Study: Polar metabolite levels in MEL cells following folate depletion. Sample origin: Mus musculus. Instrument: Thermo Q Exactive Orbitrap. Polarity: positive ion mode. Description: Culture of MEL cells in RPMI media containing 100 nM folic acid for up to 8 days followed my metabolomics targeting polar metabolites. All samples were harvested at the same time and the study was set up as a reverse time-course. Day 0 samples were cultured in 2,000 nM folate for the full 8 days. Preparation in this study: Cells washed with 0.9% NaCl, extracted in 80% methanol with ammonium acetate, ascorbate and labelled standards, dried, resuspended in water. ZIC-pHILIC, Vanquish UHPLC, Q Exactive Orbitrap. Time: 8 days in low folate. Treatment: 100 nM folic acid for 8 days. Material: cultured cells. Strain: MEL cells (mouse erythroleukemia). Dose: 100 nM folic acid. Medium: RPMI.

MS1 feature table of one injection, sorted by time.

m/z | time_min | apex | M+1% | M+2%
140.057 | 4.24 | 8.3e4 | - | -
248.160 | 4.27 | 4.3e5 | - | -
333.129 | 4.27 | 1.2e5 | - | -
196.060 | 4.27 | 8.7e4 | - | -
736.575 | 4.27 | 7.2e4 | - | -
238.180 | 4.27 | 6.3e4 | - | -
705.525 | 4.27 | 6.0e4 | - | -
257.152 | 4.27 | 5.7e4 | - | -
155.107 | 4.29 | 8.0e4 | - | -
614.483 | 4.32 | 6.0e4 | - | -
180.065 | 4.34 | 2.7e5 | - | -
180.087 | 4.34 | 2.5e5 | - | -
647.458 | 4.34 | 1.6e5 | - | -
189.123 | 4.34 | 1.4e5 | - | -
206.066 | 4.34 | 8.8e4 | - | -
90.055 | 4.34 | 8.7e4 | - | -
397.378 | 4.34 | 8.6e4 | - | -
227.102 | 4.34 | 8.2e4 | - | -
811.602 | 4.34 | 6.1e4 | - | -
256.227 | 4.34 | 6.0e4 | - | -
306.300 | 4.34 | 5.8e4 | - | -
191.048 | 4.37 | 5.4e5 | - | -
130.050 | 4.37 | 3.9e5 | - | -
175.108 | 4.37 | 3.1e5 | - | -
174.076 | 4.37 | 1.3e5 | - | -
112.076 | 4.37 | 7.5e4 | - | -
148.982 | 4.37 | 6.6e4 | - | -
114.055 | 4.37 | 6.6e4 | - | -
143.081 | 4.39 | 3.9e5 | - | -
156.138 | 4.39 | 7.0e4 | - | -
112.039 | 4.41 | 1.1e5 | - | -
141.066 | 4.41 | 6.4e4 | - | -
815.691 | 4.41 | 6.3e4 | - | -
138.034 | 4.44 | 3.2e5 | - | -
229.199 | 4.44 | 1.9e5 | - | -
184.097 | 4.44 | 1.2e5 | - | -
97.991 | 4.44 | 9.2e4 | - | -
148.025 | 4.44 | 8.8e4 | - | -
708.544 | 4.44 | 6.2e4 | - | -
242.222 | 4.49 | 1.1e5 | - | -
